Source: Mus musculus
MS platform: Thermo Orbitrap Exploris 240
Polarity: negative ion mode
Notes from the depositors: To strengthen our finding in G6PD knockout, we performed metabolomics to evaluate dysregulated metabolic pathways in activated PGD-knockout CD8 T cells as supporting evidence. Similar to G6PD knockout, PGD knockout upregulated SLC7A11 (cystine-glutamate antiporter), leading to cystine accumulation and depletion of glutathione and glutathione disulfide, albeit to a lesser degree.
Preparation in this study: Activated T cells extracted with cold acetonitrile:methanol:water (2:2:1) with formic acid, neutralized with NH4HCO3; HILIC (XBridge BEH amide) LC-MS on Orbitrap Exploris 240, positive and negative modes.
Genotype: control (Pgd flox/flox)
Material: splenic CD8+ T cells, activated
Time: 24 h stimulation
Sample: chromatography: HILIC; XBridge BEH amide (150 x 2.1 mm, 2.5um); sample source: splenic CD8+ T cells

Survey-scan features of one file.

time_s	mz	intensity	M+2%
686	177.041	5.9e4	-
686	277.033	4.8e4	-
688	156.991	1.2e5	-
688	215.040	1.0e5	-
688	175.061	9.9e4	-
688	215.026	8.1e4	-
688	171.103	5.4e4	-
688	136.863	4.4e4	-
689	89.027	1.2e5	-
689	164.056	6.0e4	-
690	227.690	5.4e5	-
690	242.052	4.1e5	-
690	381.100	2.2e5	-
690	89.027	5.9e4	-
690	171.027	5.1e4	-
690	113.028	3.7e4	-
692	368.114	4.6e5	-
692	549.175	2.1e5	-
692	205.072	1.5e5	-
692	159.066	5.9e4	-
692	223.020	5.7e4	-
693	547.169	2.8e5	-
693	196.059	2.1e5	-
693	383.107	1.2e5	-
693	303.029	3.9e4	-
695	123.902	5.2e5	-
695	121.030	3.9e5	-
695	195.051	2.6e5	-
695	136.863	5.4e4	-
696	295.067	1.9e5	25
696	240.100	4.1e4	-
698	278.982	9.7e4	-
698	283.030	8.8e4	-
699	286.060	4.3e4	-
701	175.047	6.2e5	-
701	132.042	5.8e5	-
701	99.045	2.3e5	-
701	238.093	1.6e5	-
701	257.051	8.7e4	-
701	89.035	6.9e4	-
701	114.936	4.7e4	-
702	136.997	3.7e4	-
704	290.089	2.6e5	-
706	94.981	5.1e5	-
708	123.902	4.1e5	-
708	157.051	5.5e4	-
711	123.902	3.9e5	-
713	218.067	1.9e5	-
715	259.013	4.2e4	-
717	302.046	1.5e5	4
727	94.981	5.2e5	-
727	232.979	5.2e4	-
727	208.935	4.6e4	-
727	174.955	4.3e4	-
729	117.020	2.6e5	-
729	116.929	2.2e5	-
729	204.971	1.1e5	-
729	232.925	6.2e4	-
729	204.913	5.5e4	-
731	194.906	7.8e5	-
731	228.932	7.5e4	-
731	270.943	5.4e4	-
731	246.981	4.5e4	-
733	188.940	1.6e5	-
733	181.010	9.5e4	-
733	173.958	6.7e4	-
733	176.984	3.8e4	-
735	94.981	5.4e5	-
735	100.986	3.8e4	-
737	172.958	7.1e5	-
737	117.019	4.4e5	-
737	196.994	2.2e5	5
737	154.948	1.1e5	-
739	123.902	3.9e5	-
739	188.057	3.4e5	-
739	108.013	2.5e5	-
739	195.051	1.5e5	-
741	195.906	1.5e5	-
741	73.030	1.4e5	-
741	272.883	1.1e5	-
741	118.023	1.0e5	-
741	192.911	4.3e4	-
743	116.929	3.7e5	-
743	125.900	3.6e5	-
743	308.099	2.0e5	-
743	236.953	1.3e5	-
743	190.016	1.2e5	-
743	288.076	6.3e4	-
743	253.969	5.5e4	-
743	230.008	5.4e4	-
743	189.077	5.3e4	-
745	108.013	6.9e5	-
745	130.051	3.1e5	-
745	117.017	1.5e5	-
745	281.978	1.3e5	-
745	239.014	1.0e5	-
745	148.005	6.5e4	-
745	359.123	6.3e4	-
746	123.902	5.6e5	-
746	112.986	2.9e5	-
746	270.003	8.6e4	-
746	211.082	5.4e4	-
746	244.965	5.0e4	-
746	95.980	3.9e4	-
748	108.013	6.7e5	4
748	295.043	4.2e5	9
748	155.002	2.2e5	-
748	216.945	1.5e5	-
748	139.001	1.4e5	-
748	221.004	1.2e5	-
748	248.021	1.2e5	-
748	76.970	1.1e5	-
748	179.038	8.2e4	-
748	317.025	6.3e4	-
748	641.091	4.8e4	-
748	300.992	3.9e4	-
749	99.009	5.8e5	-
749	147.030	2.7e5	-
749	257.028	1.3e5	-
749	227.692	7.5e4	-
749	416.119	6.6e4	-
749	292.042	4.2e4	-
749	87.045	4.1e4	-
749	199.022	4.0e4	-
751	202.079	1.4e5	-
751	270.060	6.4e4	-
752	88.040	7.3e5	-
752	123.902	5.8e5	-
752	261.053	1.2e5	-
752	178.051	9.3e4	-
752	298.093	7.8e4	-
752	285.095	5.9e4	-
752	358.113	4.6e4	-
752	324.025	3.9e4	-
754	196.073	1.3e5	-
754	249.053	5.7e4	-
754	417.150	3.7e4	-
755	129.020	1.5e5	-
756	94.981	7.6e5	-
756	125.900	4.7e5	-
756	128.035	3.0e5	-
756	161.046	1.8e5	-
756	156.030	1.6e5	-
758	170.044	2.1e5	-
758	215.033	1.5e5	-
758	134.895	9.6e4	-
758	96.970	7.1e4	-
758	188.010	5.9e4	-
758	250.982	4.1e4	-
759	134.865	3.0e5	-
759	103.004	1.8e5	-
759	136.892	1.6e5	-
759	98.967	1.2e5	-
759	136.863	7.6e4	-
759	217.030	6.9e4	-
759	166.028	5.5e4	-
759	217.039	4.8e4	-
761	271.091	2.8e5	-
761	173.093	2.0e5	-
761	283.091	1.9e5	-
761	298.115	1.8e5	23
761	310.115	1.3e5	22
761	259.091	1.1e5	-
761	261.109	8.4e4	-
761	214.033	6.8e4	-
761	293.073	5.2e4	-
761	158.043	3.9e4	-
762	101.024	2.5e5	-
762	130.061	2.2e5	8
762	304.017	1.6e5	-
762	334.063	5.9e4	-
762	226.039	3.6e4	-
764	212.054	2.3e5	-
764	231.062	1.5e5	-
764	152.002	1.1e5	-
765	134.895	7.0e5	-
765	96.970	5.2e5	-
765	136.892	2.2e5	-
765	164.039	1.8e5	-
765	283.102	1.1e5	-
765	208.935	9.5e4	-
765	271.102	7.6e4	-
765	306.013	3.9e4	-
767	173.093	3.4e5	-
767	130.061	2.5e5	-
767	194.049	7.5e4	-
767	152.044	3.8e4	-
768	94.981	6.7e5	-
768	292.017	2.2e5	-
768	261.073	8.0e4	-
771	103.004	6.8e5	-
771	194.906	5.6e5	-
771	172.958	3.7e5	-
771	200.054	7.2e4	-
771	243.062	4.9e4	-
771	221.031	4.2e4	-
771	263.114	4.0e4	-
773	212.054	2.4e5	-
773	160.025	2.2e5	-
773	115.004	1.8e5	-
773	143.916	6.3e4	-
773	233.103	5.4e4	-
773	267.012	5.3e4	-
774	155.002	2.0e5	-
774	234.976	1.1e5	-
774	247.843	8.5e4	-
774	245.845	8.1e4	-
774	252.047	7.1e4	-
774	159.030	3.9e4	-
775	99.006	2.2e5	-
775	404.056	9.6e4	8
775	193.035	9.3e4	-
775	664.118	4.6e4	-
775	204.971	4.2e4	-
776	220.119	8.3e4	-
776	285.095	7.0e4	-
776	212.835	6.6e4	-
776	641.091	5.9e4	20
776	154.996	4.9e4	-
776	311.000	4.3e4	-
778	71.014	3.9e5	-
778	289.018	2.0e5	-
778	227.692	1.4e5	-
778	72.993	1.3e5	-
778	159.077	1.2e5	-
778	236.999	1.0e5	-
778	214.833	5.7e4	-
778	146.082	4.8e4	-
778	236.971	3.9e4	-
780	123.902	5.6e5	-
780	275.022	4.2e5	-
780	202.079	2.7e5	-
780	215.937	2.1e5	-
780	331.948	1.3e5	-
780	374.977	1.0e5	-
780	232.939	1.0e5	-
780	274.025	9.5e4	-
780	438.081	9.4e4	-
780	330.992	6.6e4	-
780	376.974	5.4e4	-
780	249.098	4.9e4	-
780	307.140	4.7e4	-
780	267.072	4.6e4	-
781	314.965	2.3e5	-
781	302.045	2.1e5	-
781	235.992	2.0e5	-
781	205.072	1.7e5	-
781	452.095	9.0e4	11
781	260.058	8.3e4	-
781	522.032	8.0e4	-
781	133.007	7.4e4	-
781	313.969	5.1e4	-
781	327.002	4.6e4	-
781	359.043	4.1e4	-
781	321.064	3.9e4	-
783	168.028	6.7e5	-
783	304.061	6.6e5	5
783	347.999	2.3e5	-
783	146.050	1.9e5	-
783	308.992	1.2e5	-
783	484.115	4.9e4	-
783	506.098	4.0e4	-
784	337.063	2.2e5	-
784	245.971	1.1e5	-
784	227.693	1.1e5	-
784	183.971	9.4e4	-
784	386.032	9.1e4	-
784	324.094	5.8e4	-
784	221.947	4.9e4	-
784	365.080	4.3e4	-
784	221.983	4.3e4	-
785	102.056	8.1e5	-
785	131.046	4.4e5	-
785	121.030	3.9e5	-
785	293.099	3.2e5	4
785	261.987	2.9e5	40
785	349.017	2.9e5	35
785	228.049	2.7e5	-
785	403.554	2.4e5	-
785	354.011	1.8e5	-
785	348.033	1.4e5	-
785	331.072	1.4e5	-
785	331.055	1.3e5	-
785	147.043	1.2e5	-
785	353.027	8.1e4	-
785	356.009	7.4e4	-
785	276.998	5.8e4	-
785	331.046	5.1e4	-
785	244.014	5.1e4	-
785	243.976	4.5e4	-
785	307.115	3.6e4	-
786	127.051	3.8e5	-
786	279.035	1.5e5	-
786	264.966	5.1e4	-
786	396.198	4.8e4	-
786	350.029	4.2e4	-
786	261.003	4.2e4	-
788	132.030	3.5e5	-
788	314.097	3.3e5	-
788	88.988	2.6e5	-
788	227.065	1.9e5	-
788	278.039	3.8e4	-
789	133.018	1.8e5	-
789	112.937	1.0e5	-
789	246.987	8.1e4	-
789	177.040	4.6e4	-
790	246.043	3.6e5	-
790	301.066	3.0e5	-
790	113.036	2.4e5	-
790	167.044	9.5e4	-
790	335.003	9.3e4	-
790	313.113	7.6e4	-
790	145.058	5.0e4	-
790	176.039	5.0e4	-
790	213.049	4.1e4	-
790	336.079	3.9e4	-
791	219.563	2.5e5	-
791	440.132	2.0e5	-
791	300.082	1.9e5	-
791	245.046	7.2e4	-
791	299.097	5.1e4	-
791	186.038	4.8e4	-
791	312.937	4.6e4	-
791	72.009	3.8e4	-
791	323.048	3.8e4	-
793	74.025	8.0e5	-
793	334.019	1.8e5	33
793	114.020	9.4e4	-
793	262.982	3.6e4	-
794	287.050	5.5e5	-
794	88.040	4.4e5	-
794	125.900	3.8e5	-
794	292.993	1.6e5	37
794	320.004	1.3e5	38
794	286.066	5.9e4	-
794	342.968	5.4e4	-
794	309.032	4.6e4	-
794	201.099	4.3e4	-
794	160.061	3.8e4	-
795	123.902	6.4e5	-
795	320.988	5.8e5	34
795	231.956	1.0e5	-
795	143.976	8.2e4	-
795	214.033	8.0e4	-
795	378.974	7.5e4	-
795	265.068	6.2e4	-
795	154.012	6.1e4	-
795	248.969	5.9e4	-
795	424.048	5.7e4	-
795	203.067	4.0e4	-
797	606.075	6.8e5	-
797	302.534	2.8e5	-
797	194.906	2.7e5	-
797	303.537	1.3e5	-
797	222.135	1.1e5	-
797	337.035	6.8e4	-
797	343.068	6.0e4	-
798	252.915	4.4e5	-
798	402.027	3.2e5	-
798	608.082	2.6e5	15
798	251.980	2.1e5	-
798	229.998	1.1e5	-
798	251.964	1.0e5	-
798	110.985	6.4e4	-
798	866.355	4.5e4	-
798	353.076	3.9e4	-
800	196.885	2.2e5	-
800	419.054	2.1e5	-
800	344.004	7.9e4	-
800	346.054	7.0e4	-
800	175.937	6.1e4	-
800	385.879	5.5e4	-
800	418.954	5.2e4	-
800	230.982	4.4e4	-
800	387.034	4.4e4	-
801	216.910	7.5e5	-
801	123.902	6.9e5	-
801	259.840	4.3e5	-
801	195.927	3.5e5	-
801	285.917	3.4e5	-
801	98.964	2.2e5	-
801	314.877	2.1e5	-
801	254.894	2.1e5	-
801	97.959	2.1e5	-
801	176.917	1.5e5	-
801	202.079	1.4e5	-
801	287.913	1.4e5	-
801	292.895	1.3e5	-
801	227.692	1.2e5	-
801	383.883	1.1e5	-
801	178.963	1.1e5	-
801	236.884	1.0e5	-
801	125.899	9.0e4	-
801	336.859	9.0e4	-
801	179.883	8.0e4	-
801	218.905	6.2e4	-
801	348.813	5.9e4	-
801	295.894	5.6e4	-
801	118.942	5.2e4	-
801	343.903	5.2e4	-
